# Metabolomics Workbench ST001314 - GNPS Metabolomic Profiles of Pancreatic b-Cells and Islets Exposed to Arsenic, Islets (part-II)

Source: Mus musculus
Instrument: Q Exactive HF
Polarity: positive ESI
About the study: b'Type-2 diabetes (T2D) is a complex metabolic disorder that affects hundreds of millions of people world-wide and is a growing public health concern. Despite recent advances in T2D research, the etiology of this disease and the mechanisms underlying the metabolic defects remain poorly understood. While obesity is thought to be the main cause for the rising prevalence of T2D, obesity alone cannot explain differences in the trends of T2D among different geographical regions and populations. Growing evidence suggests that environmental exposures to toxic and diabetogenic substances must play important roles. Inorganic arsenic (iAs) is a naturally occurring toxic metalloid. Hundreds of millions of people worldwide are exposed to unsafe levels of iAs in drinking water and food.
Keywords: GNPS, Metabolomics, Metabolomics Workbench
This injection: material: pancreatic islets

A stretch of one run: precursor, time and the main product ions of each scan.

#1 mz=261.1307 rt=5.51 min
261.1313  100.0
247.0456  1.3
246.9203  2.0
242.9282  11.5
234.0661  1.8
232.9749  1.5
228.9454  1.3
219.0546  3.3
214.9277  2.3
203.9382  1.3
203.0186  1.7
201.0436  11.3
200.9206  1.4
192.9423  1.2
186.9338  1.4
184.9112  1.4
183.0338  5.3
84.9594  4.3

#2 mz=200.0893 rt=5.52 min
200.0889  100.0
187.0190  19.4
186.9641  2.9
186.0231  3.2
185.9681  1.8
172.9762  1.7
172.9477  1.3
159.0127  15.9
158.0165  3.3
154.9644  8.7
153.9680  2.3
144.9971  7.4
144.0153  5.0
143.0171  0.9
140.9717  1.9
136.9546  1.4
134.9382  1.0
132.9024  2.0
130.9816  1.9
124.9706  1.5
124.9526  1.2
116.9660  1.5
114.0546  0.9
108.9590  7.8
106.9602  1.0
106.9433  4.8
74.0963  1.5
50.0197  0.9

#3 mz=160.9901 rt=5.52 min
159.0134  100.0
147.0226  21.0
146.9937  82.2
146.9732  32.6
144.9982  13.3
133.0648  10.3
133.0248  15.6
132.9799  15.3
132.9572  46.2
131.9534  7.0
130.9813  16.6
129.0306  62.0
127.0344  29.3
121.9500  8.2
119.0311  10.6
118.9582  8.1
116.9653  28.6
116.0529  7.0
115.0144  74.4
114.9480  37.2
113.0192  10.8
103.9394  9.0
98.9592  14.4
96.9377  48.3
92.9498  10.0
88.0218  12.0
84.9596  9.3
80.9449  11.0

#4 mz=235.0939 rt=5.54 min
235.0934  100.0
221.9774  11.5
220.9800  22.7
220.9031  6.2
207.0548  34.1
206.9718  3.8
205.9804  2.6
204.9844  6.7
203.9679  4.3
203.0218  5.9
202.9704  8.1
191.9680  7.9
190.9675  13.8
189.0437  16.4
189.0110  3.2
181.0392  2.9
179.1072  5.3
174.9907  3.9
172.9563  4.0
164.8088  2.1
164.0980  2.3
163.0266  19.0
145.0172  5.6
119.0015  5.0
100.9901  6.1
84.9596  6.0
79.9730  2.0
56.9650  2.4

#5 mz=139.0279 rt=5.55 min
125.0390  9.4
121.0398  3.6
120.9805  7.3
120.9632  4.4
114.0886  17.8
111.0244  17.5
106.9632  13.2
102.9703  20.9
97.0645  4.5
97.0080  4.1
96.0783  7.0
93.0701  4.6
90.9520  5.3
88.9524  65.5
85.9633  3.4
84.9596  100.0
74.0964  94.2

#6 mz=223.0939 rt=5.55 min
223.0937  100.0
221.2432  2.5
208.9577  9.0
205.0061  3.7
204.9652  3.9
195.9763  6.7
192.9631  9.1
190.9941  3.3
177.9960  4.7
177.9664  20.0
174.9551  3.6
167.9723  3.2
163.9756  6.3
163.0282  3.1
163.0026  13.7
149.9609  6.0
149.0222  6.6
147.9501  2.5
145.9663  7.0
144.9929  5.7
127.9544  3.0
105.9341  2.9
104.9502  3.7
102.9708  5.1
98.9863  2.7
90.9474  4.7
84.9596  24.2
74.9529  2.3

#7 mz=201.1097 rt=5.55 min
201.1134  81.7
188.0206  6.3
187.0189  100.0
186.9675  11.4
182.9017  4.2
172.9778  4.5
172.9496  7.1
169.0111  5.9
160.0141  4.7
159.0129  85.4
156.9982  3.9
154.9648  38.2
154.9394  4.5
144.9972  36.9
144.0134  32.4
136.9554  7.1
134.9394  3.8
132.9026  7.6
130.9814  10.5
126.9886  4.2
124.9708  5.1
124.9535  3.7
116.9661  6.2
114.0554  6.8
108.9591  34.4
106.9435  19.9
93.9357  4.7
80.9455  3.5

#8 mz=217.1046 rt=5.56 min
217.1046  100.0
204.0183  3.1
203.0600  2.9
203.0165  59.9
202.9641  10.9
199.0222  5.1
198.9850  1.9
189.0003  15.1
187.0202  2.6
186.9687  4.3
186.0036  1.9
185.0061  21.6
174.9841  2.2
174.9309  2.1
173.0798  2.4
173.0061  9.6
170.9902  3.4
160.9166  2.7
158.9915  2.1
157.0159  1.8
155.0699  1.7
154.9944  3.8
152.9782  1.4
144.9994  2.5
84.9590  4.7
80.9478  2.7
56.9652  2.1

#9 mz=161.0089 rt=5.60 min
161.0099  36.1
159.0132  100.0
147.0220  19.2
146.9930  75.6
146.9728  31.2
144.9984  10.2
133.0642  8.9
133.0255  13.0
132.9802  13.1
132.9572  41.5
131.9523  8.0
130.9813  16.7
129.0305  57.7
127.0344  27.1
121.9494  7.2
119.9507  7.1
118.9609  8.9
116.9651  22.3
115.0145  62.0
114.9480  26.0
113.0184  9.6
103.9390  7.6
98.9582  11.9
96.9376  40.9
92.9493  7.9
88.0211  8.5
84.9590  9.7
80.9456  10.7

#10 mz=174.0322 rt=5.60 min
174.0325  2.5
161.0101  37.1
160.9649  3.3
160.0139  100.0
159.1032  2.2
159.0145  11.6
157.9979  6.0
146.9957  2.6
145.9974  6.7
144.9985  2.0
142.0030  2.3
132.9792  5.0
132.0808  8.6
131.9825  9.5
130.9815  4.1
118.9630  3.3
118.0653  2.3
117.9660  7.0
116.9662  5.7
114.9639  6.3
99.9552  2.0
98.9592  10.8
81.9448  4.3
80.9449  3.1

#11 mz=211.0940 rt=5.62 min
211.0935  100.0
196.9975  2.3
168.9456  5.6
165.0056  2.7
164.9482  4.2
152.0422  2.1
150.9678  10.8
150.9435  2.1
132.9577  7.3
132.9031  2.9
123.0792  1.9
123.0416  19.2
105.0328  2.4
104.9631  5.5
95.0851  2.4
86.9545  2.2
84.9590  5.1
80.9475  3.0

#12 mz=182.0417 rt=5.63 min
167.9713  41.4
150.9684  36.7
149.9602  81.6
137.9611  9.4
136.9531  11.6
132.9578  20.0
132.9029  10.3
125.9609  35.4
123.9452  59.2
122.9737  27.6
120.9587  13.1
119.9504  9.2
118.9425  13.8
117.9491  10.3
108.9582  23.7
107.9502  36.7
105.9347  88.3
104.9632  67.3
102.9699  17.8
102.9475  30.3
90.9475  79.6
89.9398  30.4
86.9542  9.8
85.9629  34.4
84.9596  100.0
72.9370  40.0
71.9293  30.9
55.9346  23.9
